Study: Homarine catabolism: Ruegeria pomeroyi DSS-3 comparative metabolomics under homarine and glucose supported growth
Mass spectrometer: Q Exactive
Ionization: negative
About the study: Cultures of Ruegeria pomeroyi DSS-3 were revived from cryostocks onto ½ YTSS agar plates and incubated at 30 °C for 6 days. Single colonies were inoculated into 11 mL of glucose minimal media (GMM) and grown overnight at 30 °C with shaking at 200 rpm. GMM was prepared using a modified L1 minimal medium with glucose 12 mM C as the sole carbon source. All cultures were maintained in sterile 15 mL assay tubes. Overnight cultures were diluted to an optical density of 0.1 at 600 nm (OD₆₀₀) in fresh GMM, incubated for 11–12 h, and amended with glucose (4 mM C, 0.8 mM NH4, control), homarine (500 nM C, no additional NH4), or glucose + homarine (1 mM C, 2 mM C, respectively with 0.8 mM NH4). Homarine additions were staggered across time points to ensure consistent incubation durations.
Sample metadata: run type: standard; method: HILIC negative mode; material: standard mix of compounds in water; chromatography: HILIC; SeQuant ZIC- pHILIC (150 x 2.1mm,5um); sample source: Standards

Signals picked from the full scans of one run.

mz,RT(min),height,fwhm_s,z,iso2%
158.908,21.38,9.1e4,17,-,-
157.011,21.38,5.6e4,35,-,-
107.037,21.38,5.6e4,7,-,-
79.029,21.38,4.2e4,11,-,-
322.918,21.38,4.1e4,42,-,-
135.038,21.38,4.1e4,13,-,-
107.024,21.40,3.5e5,14,-,-
66.008,21.40,3.4e5,11,-,-
98.023,21.40,3.2e5,129,-,-
161.082,21.40,9.3e4,18,-,-
123.030,21.40,5.4e4,12,-,-
147.055,21.40,5.3e4,7,-,-
151.070,21.40,5.1e4,10,-,-
97.003,21.40,4.1e4,18,-,-
158.071,21.40,4.0e4,12,-,-
192.077,21.40,4.0e4,10,-,-
121.059,21.41,4.2e4,19,-,-
61.002,21.43,1.1e5,8,-,-
157.908,21.43,5.0e4,19,-,-
96.019,21.43,4.5e4,11,-,-
258.944,21.43,3.6e4,7,-,-
238.948,21.45,1.0e5,136,-,-
153.030,21.45,6.5e4,12,-,-
115.014,21.45,5.9e4,11,-,-
164.065,21.45,5.7e4,9,-,-
112.003,21.45,4.9e4,7,-,-
119.035,21.45,4.8e4,9,-,-
143.070,21.45,4.7e4,48,-,-
228.070,21.45,4.4e4,6,-,-
102.018,21.45,3.8e4,8,-,-
61.017,21.46,1.1e5,7,-,-
76.003,21.46,9.1e4,19,-,-
71.013,21.46,5.3e4,35,-,-
94.040,21.46,4.2e4,15,-,-
112.050,21.46,3.9e4,5,-,-
237.124,21.48,5.0e4,21,-,-
246.930,21.48,4.9e4,14,-,-
126.018,21.48,4.0e4,20,-,-
210.059,21.49,1.2e5,30,-,-
180.041,21.49,6.5e4,6,-,-
132.019,21.49,5.1e4,14,-,-
206.068,21.49,4.0e4,5,-,-
93.045,21.49,3.9e4,10,-,-
178.073,21.49,3.5e4,9,-,-
141.066,21.51,5.2e4,34,-,-
115.050,21.51,4.2e4,4,-,-
115.002,21.51,4.2e4,44,-,-
200.057,21.52,5.6e4,22,-,-
168.041,21.52,5.5e4,59,-,-
243.100,21.52,5.0e4,39,-,-
226.073,21.52,4.7e4,35,-,-
117.045,21.52,3.7e4,9,-,-
185.046,21.54,4.0e4,16,-,-
132.983,21.57,3.9e5,65,-,-
61.003,21.57,1.4e5,7,-,-
214.080,21.57,1.3e5,68,-,-
101.034,21.58,6.6e4,97,-,-
322.919,21.60,4.5e4,10,-,-
283.637,21.60,4.4e4,51,-,-
131.035,21.63,3.8e5,5,-,-
86.023,21.63,3.1e5,12,-,-
119.035,21.63,5.0e4,30,-,-
150.958,21.63,4.8e4,7,-,-
126.019,21.63,4.6e4,5,-,-
99.008,21.63,3.6e4,6,-,-
181.072,21.65,3.9e4,10,-,-
61.017,21.68,1.2e5,11,-,-
232.084,21.68,6.9e4,30,-,-
188.093,21.68,5.6e4,16,-,-
218.068,21.68,5.5e4,28,-,-
172.051,21.68,4.9e4,20,-,-
142.040,21.69,5.8e4,46,-,-
144.019,21.71,4.2e4,12,-,-
134.046,21.71,4.0e4,60,-,-
164.057,21.71,3.7e4,7,-,-
338.895,21.72,4.8e4,20,-,-
115.029,21.72,4.6e4,38,-,-
143.070,21.72,4.3e4,36,-,-
174.078,21.74,6.8e4,9,-,-
229.084,21.74,6.4e4,70,-,-
230.967,21.74,3.5e4,28,-,-
241.084,21.77,4.3e4,16,-,-
196.062,21.79,7.1e4,33,-,-
185.046,21.82,4.6e4,10,-,-
61.005,21.82,3.7e4,7,-,-
135.038,21.83,4.7e4,14,-,-
79.029,21.85,5.9e4,17,-,-
220.084,21.85,4.3e4,20,-,-
61.009,21.85,4.2e4,8,-,-
157.086,21.85,4.1e4,11,-,-
96.044,21.85,3.9e4,7,-,-
108.038,21.86,8.7e4,49,-,-
207.088,21.86,5.0e4,25,-,-
107.037,21.86,4.8e4,5,-,-
158.055,21.86,4.6e4,13,-,-
96.019,21.86,3.9e4,10,-,-
164.057,21.86,3.8e4,8,-,-
168.041,21.88,6.1e4,20,-,-
322.918,21.88,5.5e4,15,-,-
126.019,21.88,3.8e4,6,-,-
165.041,21.89,5.4e4,88,-,-
213.088,21.89,4.1e4,9,-,-
108.044,21.89,3.7e4,18,-,-
115.075,21.93,1.7e5,10,-,-
226.793,21.96,5.0e4,23,-,-
61.027,21.96,4.8e4,6,-,-
222.929,21.96,3.9e4,6,-,-
116.958,21.97,4.1e4,8,-,-
150.958,21.99,3.9e4,19,-,-
61.017,22.00,1.4e5,9,-,-
181.072,22.04,5.6e4,16,-,-
113.023,22.04,4.2e4,8,-,-
241.084,22.05,5.8e4,11,-,-
169.051,22.05,4.3e4,8,-,-
193.072,22.08,1.2e5,10,-,-
189.041,22.08,6.5e4,7,-,-
115.029,22.08,6.0e4,6,-,-
97.003,22.08,6.0e4,23,-,-
123.030,22.08,5.9e4,35,-,-
178.073,22.08,4.8e4,16,-,-
163.050,22.08,4.4e4,6,-,-
215.068,22.08,4.1e4,6,-,-
139.061,22.08,3.9e4,5,-,-
111.055,22.10,2.5e5,50,-,-
178.061,22.10,1.6e5,9,-,-
112.014,22.10,6.5e4,5,-,-
127.014,22.10,5.1e4,45,-,-
211.073,22.10,4.3e4,6,-,-
218.104,22.10,4.1e4,8,-,-
86.023,22.11,4.3e5,52,-,-
248.973,22.11,5.4e4,22,-,-
164.065,22.11,5.4e4,28,-,-
123.038,22.11,5.2e4,45,-,-
126.019,22.11,4.3e4,5,-,-
93.027,22.11,4.1e4,9,-,-
237.089,22.11,3.9e4,6,-,-
176.082,22.13,7.8e4,30,-,-
118.004,22.13,4.7e4,15,-,-
124.059,22.13,4.3e4,10,-,-
194.056,22.13,4.2e4,12,-,-
109.003,22.13,4.0e4,13,-,-
122.024,22.13,3.7e4,20,-,-
96.984,22.14,3.5e4,5,-,-
132.983,22.17,3.9e5,6,-,-
61.026,22.19,4.6e4,34,-,-
147.019,22.19,4.5e4,14,-,-
148.062,22.19,4.2e4,13,-,-
116.024,22.21,1.6e5,14,-,-
214.081,22.21,1.2e5,5,-,-
147.055,22.21,7.1e4,22,-,-
255.100,22.21,6.9e4,31,-,-
192.077,22.21,6.8e4,27,-,-
92.013,22.21,6.5e4,11,-,-
143.035,22.21,6.4e4,15,-,-
220.084,22.21,6.0e4,15,-,-
122.071,22.21,5.2e4,20,-,-
112.050,22.21,4.2e4,34,-,-
222.930,22.21,3.5e4,10,-,-
99.008,22.22,4.6e4,7,-,-
115.003,22.24,4.5e4,30,-,-
61.026,22.27,5.0e4,46,-,-
61.003,22.28,1.0e5,7,-,-
208.949,22.28,4.5e4,55,-,-
94.992,22.30,2.1e5,142,-,-
119.035,22.30,4.0e4,32,-,-
210.078,22.31,8.7e4,21,-,-
172.051,22.31,7.1e4,17,-,-
185.046,22.31,6.4e4,16,-,-
95.060,22.31,5.7e4,72,-,-
215.093,22.31,5.6e4,6,-,-
107.037,22.31,5.4e4,7,-,-
226.073,22.31,4.7e4,12,-,-
241.084,22.31,4.7e4,34,-,-
93.045,22.31,4.2e4,27,-,-
96.984,22.31,3.8e4,6,-,-
272.924,22.33,1.0e5,8,-,-
237.124,22.33,4.8e4,35,-,-
194.056,22.33,3.8e4,6,-,-
183.067,22.35,7.0e4,71,-,-
158.071,22.35,6.2e4,35,-,-
243.100,22.35,6.2e4,18,-,-
156.041,22.35,6.2e4,21,-,-
112.003,22.35,5.6e4,29,-,-
117.045,22.35,5.4e4,34,-,-
136.014,22.35,4.3e4,29,-,-
221.067,22.35,3.6e4,9,-,-
124.050,22.36,3.9e5,50,-,-
186.078,22.36,2.1e5,76,-,-
198.078,22.36,1.5e5,21,-,-
156.056,22.36,1.1e5,10,-,-
184.062,22.36,1.0e5,15,-,-
180.077,22.36,1.0e5,7,-,-
185.082,22.36,9.8e4,13,-,-
217.073,22.36,7.5e4,14,-,-
196.062,22.36,7.2e4,48,-,-
230.104,22.36,7.1e4,29,-,-
190.062,22.36,6.6e4,40,-,-
125.071,22.36,6.1e4,7,-,-
211.073,22.36,5.9e4,10,-,-
143.070,22.36,5.4e4,6,-,-
231.089,22.36,5.3e4,8,-,-
160.070,22.36,5.3e4,12,-,-
180.041,22.36,5.2e4,39,-,-
124.014,22.36,5.1e4,13,-,-
209.068,22.36,4.9e4,20,-,-
155.035,22.36,4.8e4,12,-,-
153.066,22.36,4.7e4,17,-,-
218.104,22.36,4.5e4,21,-,-
206.068,22.36,4.3e4,9,-,-
135.038,22.36,4.2e4,27,-,-
143.035,22.36,4.0e4,10,-,-
134.046,22.36,3.9e4,18,-,-
215.068,22.36,3.8e4,20,-,-
61.001,22.39,1.8e5,8,-,-
123.030,22.39,5.7e4,20,-,-
280.905,22.39,5.3e4,25,-,-
248.973,22.39,4.5e4,19,-,-
110.037,22.39,3.9e4,5,-,-
75.008,22.41,3.8e5,228,-,-
94.003,22.41,1.2e5,13,-,-
226.790,22.41,4.5e4,29,-,-
181.072,22.41,4.5e4,16,-,-
115.050,22.42,6.9e4,16,-,-
127.014,22.42,5.8e4,12,-,-
167.057,22.42,5.6e4,15,-,-
174.974,22.42,5.0e4,61,-,-
139.061,22.42,4.9e4,7,-,-
109.003,22.42,4.3e4,12,-,-
115.002,22.42,4.1e4,8,-,-
322.919,22.42,4.1e4,32,-,-
146.024,22.44,3.6e4,6,-,-
157.011,22.45,3.9e4,9,-,-
96.019,22.45,3.7e4,27,-,-
61.017,22.49,1.1e5,12,-,-
108.044,22.49,4.5e4,20,-,-
237.089,22.49,4.2e4,19,-,-
148.062,22.49,3.8e4,12,-,-
214.081,22.53,8.9e4,8,-,-
134.046,22.55,3.7e4,12,-,-
257.947,22.56,4.5e4,14,-,-
228.070,22.56,4.0e4,8,-,-
178.073,22.58,4.5e4,20,-,-
206.068,22.58,4.4e4,11,-,-
149.962,22.58,3.8e4,11,-,-
93.045,22.58,3.8e4,15,-,-
163.070,22.58,3.7e4,13,-,-
126.019,22.59,4.8e4,16,-,-
116.958,22.59,4.3e4,20,-,-
156.939,22.59,4.1e4,7,-,-
143.035,22.59,3.8e4,8,-,-
61.017,22.63,1.0e5,32,-,-
123.038,22.64,5.3e4,22,-,-
108.044,22.64,4.5e4,7,-,-
215.093,22.64,4.5e4,9,-,-
120.971,22.64,3.7e4,12,-,-
117.091,22.66,3.7e4,38,-,-
121.059,22.69,3.5e4,11,-,-
146.024,22.70,3.7e4,14,-,-
283.637,22.72,3.7e4,23,-,-
96.984,22.75,4.2e4,7,-,-
61.001,22.76,1.7e5,13,-,-
237.124,22.76,4.5e4,19,-,-
61.009,22.76,4.4e4,7,-,-
117.045,22.76,4.3e4,19,-,-
92.013,22.76,4.1e4,28,-,-
132.983,22.78,3.7e5,11,-,-
194.905,22.78,3.9e4,10,-,-
258.944,22.80,4.5e4,34,-,-
222.930,22.80,3.6e4,9,-,-
61.004,22.81,4.7e4,13,-,-
206.068,22.81,4.6e4,7,-,-
112.003,22.81,4.5e4,8,-,-
149.962,22.81,4.0e4,6,-,-
257.947,22.83,5.1e4,12,-,-
178.073,22.84,4.2e4,5,-,-
107.037,22.86,6.1e4,13,-,-
147.055,22.86,5.5e4,14,-,-
215.057,22.86,5.0e4,8,-,-
211.073,22.86,4.5e4,24,-,-
143.035,22.86,4.4e4,6,-,-
240.089,22.86,4.1e4,10,-,-
61.026,22.87,6.7e4,22,-,-
96.959,22.89,1.8e5,32,-,-
158.071,22.89,5.5e4,11,-,-
95.024,22.92,4.0e5,19,-,-
214.080,22.92,1.0e5,36,-,-
191.975,22.92,8.3e4,33,-,-
61.014,22.92,5.7e4,21,-,-
115.003,22.92,5.2e4,19,-,-
120.971,22.92,4.8e4,15,-,-
231.089,22.92,3.8e4,8,-,-
213.073,22.93,1.0e5,8,-,-
322.918,22.93,5.2e4,16,-,-
188.046,22.93,4.3e4,14,-,-
199.073,22.97,4.6e4,21,-,-
263.911,22.97,4.3e4,8,-,-
158.908,22.97,4.1e4,10,-,-
218.104,22.97,3.7e4,7,-,-
214.933,23.00,6.3e4,70,-,-
284.268,23.00,4.3e4,6,-,-
280.905,23.00,4.1e4,10,-,-
215.068,23.00,3.7e4,6,-,-
127.050,23.01,1.6e5,21,-,-
192.972,23.01,1.1e5,61,-,-
61.009,23.01,5.2e4,13,-,-
154.946,23.01,4.6e4,5,-,-
102.026,23.01,4.5e4,19,-,-
207.953,23.03,4.9e4,26,-,-
132.038,23.03,4.3e4,12,-,-
152.082,23.03,3.6e4,9,-,-
125.071,23.04,5.3e4,6,-,-
256.947,23.07,9.1e4,52,-,-
173.977,23.09,5.4e4,8,-,-
116.019,23.09,5.0e4,58,-,-
170.046,23.09,4.9e4,7,-,-
258.944,23.09,4.8e4,15,-,-
234.099,23.09,4.8e4,9,-,-
213.088,23.09,4.8e4,9,-,-
172.970,23.09,3.7e4,6,-,-
61.004,23.12,5.7e4,6,-,-
126.066,23.13,4.5e4,10,-,-
218.104,23.15,5.3e4,10,-,-
110.037,23.15,5.1e4,10,-,-
259.095,23.15,4.4e4,14,-,-
76.987,23.16,2.3e5,9,-,-
99.027,23.16,6.3e4,7,-,-
208.949,23.16,4.6e4,9,-,-
61.001,23.18,2.7e5,6,-,-
61.017,23.18,1.2e5,5,-,-
150.958,23.18,7.8e4,15,-,-
119.035,23.18,6.0e4,21,-,-
141.000,23.18,5.5e4,12,-,-
253.084,23.18,4.9e4,6,-,-
126.038,23.18,4.7e4,11,-,-
103.014,23.18,3.6e4,8,-,-
100.003,23.21,2.1e5,7,-,-
153.041,23.21,6.1e4,7,-,-
215.057,23.21,4.3e4,12,-,-
61.017,23.23,1.2e5,5,-,-
151.070,23.23,7.5e4,11,-,-
165.030,23.23,4.9e4,11,-,-
96.044,23.24,4.8e4,20,-,-
146.046,23.24,4.6e4,9,-,-
225.089,23.26,6.0e4,8,-,-
152.983,23.26,4.9e4,5,-,-
82.048,23.29,5.4e4,6,-,-
214.081,23.30,1.1e5,7,-,-
61.998,23.30,1.1e5,89,-,-
63.999,23.30,1.1e5,21,-,-
61.988,23.30,6.9e4,5,-,-
204.052,23.30,5.9e4,18,-,-
208.949,23.30,5.6e4,11,-,-
149.962,23.30,5.0e4,8,-,-
211.062,23.30,4.9e4,6,-,-
75.993,23.32,3.2e5,118,-,-
129.029,23.32,1.8e5,21,-,-
174.078,23.32,1.1e5,9,-,-
83.032,23.32,6.9e4,39,-,-
226.788,23.32,6.7e4,51,-,-
256.236,23.32,6.5e4,29,-,-
148.062,23.32,6.0e4,17,-,-
125.054,23.32,4.9e4,11,-,-
185.082,23.33,1.0e5,47,-,-
255.100,23.33,8.2e4,21,-,-
174.041,23.33,7.2e4,23,-,-
190.081,23.33,5.6e4,11,-,-
171.138,23.33,5.6e4,16,-,-
257.115,23.35,4.7e4,6,-,-
115.002,23.35,3.9e4,19,-,-
94.963,23.36,6.9e4,32,-,-
169.051,23.38,8.3e4,17,-,-
61.004,23.41,5.5e4,6,-,-
229.084,23.42,9.3e4,43,-,-
236.078,23.42,6.3e4,6,-,-
218.104,23.42,5.5e4,6,-,-
216.052,23.42,5.2e4,5,-,-
151.014,23.42,4.8e4,5,-,-
88.039,23.42,4.8e4,12,-,-
72.008,23.44,2.4e5,21,-,-
110.037,23.44,5.3e4,10,-,-
94.992,23.46,4.3e5,37,-,-
61.017,23.46,1.6e5,16,-,-
108.008,23.46,5.2e4,6,-,-
198.955,23.46,4.1e4,8,-,-
203.076,23.46,3.8e4,8,-,-
163.025,23.47,8.3e4,29,-,-
143.070,23.47,7.0e4,36,-,-
113.023,23.47,6.3e4,8,-,-
204.077,23.47,5.8e4,5,-,-
159.040,23.47,3.9e4,7,-,-
61.036,23.49,1.3e5,7,-,-
243.100,23.49,1.1e5,16,-,-
215.068,23.49,7.0e4,9,-,-
126.066,23.49,6.8e4,5,-,-
120.971,23.49,6.8e4,54,-,-
119.043,23.49,4.9e4,10,-,-
123.066,23.50,5.0e4,12,-,-
234.099,23.52,7.0e4,20,-,-
141.000,23.52,6.4e4,17,-,-
160.909,23.52,6.1e4,9,-,-
